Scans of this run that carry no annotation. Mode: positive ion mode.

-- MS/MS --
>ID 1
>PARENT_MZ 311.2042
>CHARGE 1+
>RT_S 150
m/z,int
83.086,1332
87.044,514
89.060,948
101.060,491
103.076,9999
104.079,697
118.086,211
124.046,297
133.052,265
133.086,423
146.041,374
147.101,1539
149.071,406
149.107,743
150.091,222
155.046,412
167.081,333
167.118,260
173.081,217
175.086,605
193.097,1438
194.101,201
211.107,6157
212.111,914
214.067,448
236.080,2397
237.083,950
238.077,507
253.054,228
301.059,286

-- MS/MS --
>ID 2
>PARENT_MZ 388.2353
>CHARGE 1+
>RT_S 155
m/z,int
95.016,586
103.076,9999
104.079,601
109.032,871
121.032,384
135.047,2193
147.047,1531
147.101,4668
148.105,417
155.070,791
165.057,363
173.081,259
179.073,630
191.073,480
223.099,307
235.099,589
353.198,519
371.208,268

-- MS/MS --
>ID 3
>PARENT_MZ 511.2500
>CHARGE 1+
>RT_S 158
m/z,int
253.055,80
511.251,9999

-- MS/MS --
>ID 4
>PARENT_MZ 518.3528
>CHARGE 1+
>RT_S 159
m/z,int
87.044,671
89.060,7880
90.064,219
103.076,9999
104.079,604
107.070,376
117.091,293
131.070,236
133.086,7153
134.089,373
147.101,4819
148.105,395
175.097,207
177.112,2507
178.116,219
191.128,236
193.097,482
221.138,383
283.175,298
301.059,643
302.063,638
319.070,260
320.073,378
447.347,235
473.295,2307
474.300,560
518.353,4563

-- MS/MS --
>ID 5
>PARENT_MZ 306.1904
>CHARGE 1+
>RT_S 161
m/z,int
83.050,323
89.061,402
101.060,646
111.046,1406
123.118,217
129.055,896
147.067,431
155.070,4655
173.081,3737
199.100,283
207.066,2152
216.074,283
217.107,2158
239.093,300
259.076,550
261.133,9999
262.141,317
306.190,730

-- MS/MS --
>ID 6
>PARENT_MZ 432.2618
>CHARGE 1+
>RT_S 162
m/z,int
83.050,635
95.016,780
101.060,212
103.076,9999
104.079,545
109.032,443
111.044,1348
121.032,336
127.075,379
129.055,496
135.047,958
147.047,1709
147.101,2580
148.105,241
155.070,9687
156.073,669
165.058,333
173.081,2066
179.073,985
191.073,1106
199.096,206
217.107,1597
235.099,475
261.133,247
389.180,810
397.225,337

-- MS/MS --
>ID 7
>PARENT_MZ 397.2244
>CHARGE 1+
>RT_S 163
m/z,int
87.045,236
89.060,394
95.016,1877
103.076,9999
104.079,481
109.033,766
117.092,204
121.032,411
123.093,309
135.047,773
145.070,353
147.047,1568
147.101,1252
165.058,497
179.076,347
191.073,594
257.142,315

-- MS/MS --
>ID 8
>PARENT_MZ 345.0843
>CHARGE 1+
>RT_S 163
m/z,int
84.961,74
100.992,79
119.002,214
137.014,106
145.019,102
155.070,147
159.035,78
163.028,1013
173.083,69
181.038,342
187.030,84
189.043,712
190.049,61
205.042,94
207.027,73
207.054,2597
208.058,193
225.064,180
235.050,111
236.080,192
273.069,92
273.105,235
299.080,395
300.090,70
301.096,120
303.146,71
317.090,556
345.085,9999

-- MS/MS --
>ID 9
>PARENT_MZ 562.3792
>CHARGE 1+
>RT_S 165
m/z,int
87.045,388
89.060,6230
90.064,830
103.076,3527
107.071,6445
108.075,1268
121.078,242
133.086,2132
147.055,345
147.101,1560
149.073,254
175.050,730
176.056,398
177.112,878
193.061,718
193.097,2430
194.064,413
194.101,1261
219.076,9999
220.051,201
220.080,6967
221.082,903
237.065,312
237.087,5639
238.090,4138
239.092,727
281.084,210
281.113,3718
282.116,3647
283.118,635
447.346,366
517.321,555
562.379,1426

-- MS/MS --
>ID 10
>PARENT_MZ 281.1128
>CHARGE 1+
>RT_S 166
m/z,int
89.060,2639
107.070,2995
121.076,360
147.055,1002
149.071,448
175.050,1703
176.054,205
193.061,515
193.097,3064
194.100,377
219.076,9999
220.079,1532
237.087,4104
238.090,668
281.113,252

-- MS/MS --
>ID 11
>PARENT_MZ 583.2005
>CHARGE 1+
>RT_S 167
m/z,int
303.095,9999
304.098,1738

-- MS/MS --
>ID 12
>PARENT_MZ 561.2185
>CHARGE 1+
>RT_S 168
m/z,int
89.060,2856
103.076,426
107.071,5390
108.074,247
133.086,235
147.055,276
149.071,212
175.050,634
193.061,602
193.097,1894
194.100,223
219.076,9999
220.079,1446
237.087,5820
238.090,890
281.113,4641
282.116,771

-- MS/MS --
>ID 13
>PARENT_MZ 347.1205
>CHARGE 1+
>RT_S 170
m/z,int
89.060,95
133.087,52
175.045,137
232.069,100
347.121,9999

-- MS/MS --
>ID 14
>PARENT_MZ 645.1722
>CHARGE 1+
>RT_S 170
m/z,int
84.960,294
119.002,695
137.012,502
145.017,519
163.028,7016
164.031,323
181.038,2448
191.022,9999
192.026,658
209.033,2286
365.065,9906
366.068,1859
383.075,2275
384.079,405
599.293,245

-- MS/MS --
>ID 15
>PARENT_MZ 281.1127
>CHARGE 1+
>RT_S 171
m/z,int
89.060,2871
107.071,3510
121.076,387
147.055,976
149.071,479
175.050,1586
193.061,627
193.097,2732
194.100,346
219.076,9999
220.079,1587
237.087,4360
238.090,679
281.113,306

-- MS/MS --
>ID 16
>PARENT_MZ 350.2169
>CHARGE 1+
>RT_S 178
m/z,int
83.050,687
87.045,434
88.041,733
89.061,617
99.045,604
100.077,319
101.060,1457
103.077,801
111.044,3525
113.061,274
127.077,237
129.055,2287
133.087,275
143.072,742
147.067,620
149.071,5234
150.076,254
155.070,5908
173.081,5112
182.061,258
185.081,6987
186.086,324
203.091,3913
204.077,223
204.096,445
217.107,2907
244.092,263
245.106,865
261.138,999
305.159,9999
306.167,515
350.217,6357

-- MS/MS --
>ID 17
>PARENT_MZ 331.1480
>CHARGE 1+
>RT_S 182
m/z,int
85.030,513
87.045,473
89.061,713
99.045,404
101.061,595
103.076,625
111.045,865
123.093,516
123.118,501
129.046,355
129.056,611
133.087,701
149.061,571
155.072,2163
173.083,2100
181.087,576
185.982,460
188.079,3242
211.099,440
217.110,1692
232.069,9999
233.075,467
259.075,3368
286.039,514

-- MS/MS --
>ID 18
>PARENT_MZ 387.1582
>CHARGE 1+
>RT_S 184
m/z,int
89.060,294
90.064,61
103.076,101
123.093,61
133.086,175
134.089,57
155.072,190
195.123,78
219.080,193
237.091,119
331.172,67
343.162,78
387.155,9999

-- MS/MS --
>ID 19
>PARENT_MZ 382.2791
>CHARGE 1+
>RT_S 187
m/z,int
85.065,654
87.045,1193
89.060,1122
101.061,232
103.076,4643
104.080,120
111.045,578
129.091,1138
133.088,897
147.102,1941
149.073,380
155.070,2112
156.076,289
163.029,185
173.081,1016
173.120,606
174.087,389
175.087,134
177.114,134
191.130,130
193.100,340
217.106,811
218.113,259
219.114,216
241.100,236
259.112,370
273.064,612
277.158,145
291.080,313
303.137,125
321.149,131
337.227,299
347.167,342
365.170,1800
366.173,608
382.279,9999

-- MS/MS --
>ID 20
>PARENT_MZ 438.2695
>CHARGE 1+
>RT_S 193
m/z,int
83.050,132
87.045,131
89.060,810
99.044,799
101.061,138
103.077,324
107.072,124
111.044,905
127.076,113
129.056,400
133.087,299
137.061,135
143.072,482
149.072,171
155.070,4502
156.075,363
173.081,3811
174.086,142
187.097,107
199.099,147
205.111,113
217.107,2311
218.113,118
261.107,163
261.133,2459
262.139,171
273.068,277
305.159,1461
306.166,104
337.131,147
338.134,158
349.191,430
359.175,107
393.212,4318
394.223,557
438.269,9999

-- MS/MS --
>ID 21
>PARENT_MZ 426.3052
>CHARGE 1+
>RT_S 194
m/z,int
85.065,1011
87.045,1940
89.061,1605
103.076,5468
104.080,222
117.093,327
129.093,1737
133.086,1263
147.101,2602
155.070,674
156.075,109
173.081,604
173.117,871
174.087,232
177.112,410
217.107,375
261.136,115
381.250,422
390.186,137
391.193,308
426.306,9999

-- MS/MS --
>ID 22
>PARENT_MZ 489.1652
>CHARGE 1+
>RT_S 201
m/z,int
89.060,257
103.076,490
145.017,332
163.028,2494
181.038,847
207.054,413
251.080,9999
252.083,1100
255.053,680
273.064,3642
274.068,577
291.075,1230
317.090,579
361.116,3606
362.120,627
489.164,8573

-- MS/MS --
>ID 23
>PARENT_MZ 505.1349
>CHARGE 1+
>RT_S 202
m/z,int
89.061,1047
103.077,964
116.965,431
123.092,3174
133.088,391
134.976,422
149.073,1257
155.072,489
160.992,581
166.100,400
167.120,1215
179.000,5826
227.040,389
245.010,958
245.047,2089
266.049,457
267.052,2948
271.026,4859
271.160,532
272.029,894
288.029,5821
289.036,8154
290.039,1316
291.037,633
306.038,1575
307.043,729
314.166,626
315.052,1776
316.062,452
355.090,966
376.083,935
377.045,441
377.089,9999
378.092,2019
379.098,474
505.136,9679

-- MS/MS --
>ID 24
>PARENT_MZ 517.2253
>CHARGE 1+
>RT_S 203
m/z,int
87.045,170
89.060,546
100.076,97
103.076,334
123.092,310
133.086,316
147.101,109
149.071,112
177.112,91
297.135,75
370.223,52
396.202,53
445.198,96
473.199,55
517.225,9999

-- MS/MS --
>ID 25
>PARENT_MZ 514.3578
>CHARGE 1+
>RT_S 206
m/z,int
85.065,1586
87.045,2890
89.060,2076
103.076,7572
104.080,275
107.072,244
117.093,589
129.091,2324
133.086,1556
147.101,2946
148.107,187
149.073,272
155.072,559
156.076,203
161.119,184
173.081,531
173.117,1197
177.115,492
217.107,460
219.077,345
261.136,214
469.311,310
514.358,9999

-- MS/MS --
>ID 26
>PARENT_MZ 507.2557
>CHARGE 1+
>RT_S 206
m/z,int
506.255,185
507.256,9999

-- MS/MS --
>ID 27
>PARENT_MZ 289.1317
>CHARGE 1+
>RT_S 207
m/z,int
83.050,1163
89.060,394
99.044,414
100.112,559
101.060,442
111.044,2378
113.060,347
117.055,762
127.075,798
129.055,1120
149.071,553
155.070,9999
156.073,1036
158.118,221
163.027,638
173.081,4350
174.084,442
181.062,1739
192.076,662
199.096,370
207.112,464
209.103,211
217.107,2993
218.110,412
245.104,644
251.080,1688
273.064,942

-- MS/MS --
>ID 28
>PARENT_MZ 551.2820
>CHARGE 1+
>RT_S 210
m/z,int
550.281,189
551.283,9999

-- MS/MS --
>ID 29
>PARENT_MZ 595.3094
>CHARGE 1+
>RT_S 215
m/z,int
123.092,75
595.309,9999

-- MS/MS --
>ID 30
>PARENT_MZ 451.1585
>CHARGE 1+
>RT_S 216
m/z,int
83.050,336
83.086,117
89.060,411
101.060,231
103.076,632
107.070,178
111.044,908
127.076,232
129.055,523
133.086,142
147.102,147
155.070,4912
156.073,121
173.081,2815
175.050,448
175.086,187
193.061,131
193.097,204
199.097,210
201.065,144
217.107,2459
219.076,5707
237.087,836
261.133,1383
263.102,245
281.113,461
325.138,252
391.149,174
407.168,152
433.207,507
434.209,175
435.173,316
451.158,9999

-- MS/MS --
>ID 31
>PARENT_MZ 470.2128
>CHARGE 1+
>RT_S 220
m/z,int
83.050,413
87.045,432
89.060,1243
103.076,1451
107.070,297
111.044,984
127.075,263
129.055,410
133.086,390
147.101,310
155.070,5859
156.073,631
173.081,3503
174.084,366
175.050,663
175.086,369
193.097,467
199.096,246
201.065,233
217.107,3391
218.110,454
219.076,9999
220.079,1435
237.087,1808
238.090,273
261.133,3152
262.136,531
263.102,401
281.113,757
325.141,368
391.149,384
409.159,239
435.175,1005
436.179,281
453.186,3830
454.190,1124

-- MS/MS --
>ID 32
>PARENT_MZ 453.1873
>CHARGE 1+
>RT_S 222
m/z,int
83.050,889
83.086,367
87.044,433
89.060,1417
101.060,420
103.076,356
107.071,336
111.044,1783
113.060,349
127.076,551
129.055,801
133.086,587
155.070,9999
156.074,814
173.081,5629
174.084,482
175.050,1022
175.086,456
193.097,489
199.096,410
201.066,307
217.107,4257
218.110,467
219.076,9975
220.080,1306
237.087,1650
239.089,917
261.133,3620
262.137,451
263.102,501
281.113,748
305.159,376
325.139,425
435.175,511
437.237,977
453.187,1193

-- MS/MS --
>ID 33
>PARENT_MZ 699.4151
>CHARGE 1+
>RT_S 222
m/z,int
83.051,150
87.045,262
89.060,1085
101.061,98
109.065,100
111.044,390
127.075,117
129.056,123
133.086,479
137.060,211
141.054,69
155.070,2158
173.081,1106
177.112,101
181.086,109
199.097,187
217.107,579
231.121,272
261.133,659
275.146,652
276.154,77
305.159,230
319.172,900
320.176,132
349.191,95
363.199,977
364.202,166
403.237,94
407.225,871
408.228,183
447.257,120
451.251,558
452.265,110
495.277,283
496.291,70
699.413,9999

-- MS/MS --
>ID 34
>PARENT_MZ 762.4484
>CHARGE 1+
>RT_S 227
m/z,int
81.070,280
83.050,624
87.045,1219
89.060,5869
90.063,253
101.060,509
109.065,609
111.044,1725
113.060,381
117.091,255
127.075,472
129.055,866
131.070,296
133.086,3210
134.089,241
137.060,1161
155.070,9999
156.073,872
173.081,5825
174.084,548
177.112,805
181.086,602
199.096,1001
217.107,2978
218.110,387
243.123,373
261.133,3474
262.136,531
287.148,373
305.159,1467
306.162,278
349.185,715
393.211,414
437.238,274
745.422,450
762.447,1428

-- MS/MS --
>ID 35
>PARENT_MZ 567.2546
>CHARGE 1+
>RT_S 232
m/z,int
83.050,1024
89.061,954
101.061,659
103.076,950
111.044,4523
123.082,407
129.055,1842
133.088,324
147.065,506
149.071,1550
155.070,5932
156.075,302
173.081,4431
174.087,284
183.068,589
185.081,1143
199.099,464
201.075,1528
217.107,4033
218.113,308
229.107,567
247.081,1551
259.112,388
261.133,1576
273.069,532
273.096,9999
274.100,848
291.149,430
335.134,618
401.130,294
401.180,6323
402.183,1372
419.200,299
425.179,960
489.204,451
567.254,2113

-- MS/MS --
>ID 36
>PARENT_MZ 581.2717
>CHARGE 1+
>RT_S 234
m/z,int
83.050,823
111.044,2407
127.076,334
129.055,683
149.071,1294
155.070,9999
156.073,1099
173.081,2631
175.050,892
175.087,595
193.097,2204
199.096,382
213.102,1146
215.118,520
217.107,1848
231.112,1922
241.097,897
259.107,8106
260.111,1495
261.133,584
285.123,630
303.133,1786
321.143,305
347.159,574
365.170,1226
389.178,395
433.206,940
475.206,1176
476.211,445
495.277,1055
519.233,615
522.295,389
537.243,738
563.260,741
564.264,314
581.266,2758

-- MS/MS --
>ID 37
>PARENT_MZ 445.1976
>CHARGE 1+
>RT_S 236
m/z,int
89.060,737
103.076,1097
106.065,498
108.068,649
123.092,9999
124.095,823
133.086,483
147.102,367
149.071,3571
150.075,333
271.155,737
297.134,906
298.137,206
323.113,530
445.197,422

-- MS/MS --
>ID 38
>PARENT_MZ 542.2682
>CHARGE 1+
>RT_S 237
m/z,int
83.050,287
87.044,227
89.060,1830
101.060,255
103.076,716
107.071,3364
111.044,1655
129.055,577
133.086,319
155.070,5600
156.073,402
173.081,4196
174.084,367
193.061,274
199.096,576
217.107,9584
218.110,872
219.076,9999
220.079,992
237.086,294
261.133,2563
262.137,287
263.102,475
281.113,6054
282.116,817
285.087,226
305.159,260
323.169,1424
325.139,878
391.149,1108
392.153,257
435.176,1002
479.201,359
497.212,5165
498.215,1213
542.265,1104

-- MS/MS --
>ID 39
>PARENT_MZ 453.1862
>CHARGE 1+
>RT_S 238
m/z,int
83.050,518
89.060,275
101.060,288
107.070,235
111.044,1495
127.075,313
129.055,456
155.070,5668
156.073,575
173.081,3432
174.084,383
175.050,745
175.086,295
193.060,212
193.097,270
199.096,307
217.107,2903
218.110,330
219.076,9999
220.079,1432
237.087,1301
261.133,1972
262.136,270
263.102,429
281.113,768
325.139,450
391.148,269
435.174,458
453.185,845

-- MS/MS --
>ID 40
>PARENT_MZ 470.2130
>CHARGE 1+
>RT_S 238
m/z,int
83.050,271
89.060,602
101.060,271
103.076,798
107.070,223
111.044,972
129.055,343
133.086,217
147.102,239
155.070,4411
156.073,400
173.081,3112
174.084,284
175.050,488
175.086,226
193.061,211
193.097,235
199.096,276
217.107,3200
218.110,421
219.076,9999
220.079,1448
237.087,1564
261.133,2583
262.136,418
263.102,366
281.113,740
297.190,242
325.139,470
391.149,420
435.176,851
436.179,307
453.186,2837
454.189,871

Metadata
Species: Homo sapiens
Instrument: Q Exactive
Study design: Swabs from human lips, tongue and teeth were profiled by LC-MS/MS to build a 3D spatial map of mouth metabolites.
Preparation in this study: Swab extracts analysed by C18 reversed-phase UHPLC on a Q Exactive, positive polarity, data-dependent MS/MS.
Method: C18 RP-UHPLC, Q Exactive, positive mode
Material: mouth swab
Data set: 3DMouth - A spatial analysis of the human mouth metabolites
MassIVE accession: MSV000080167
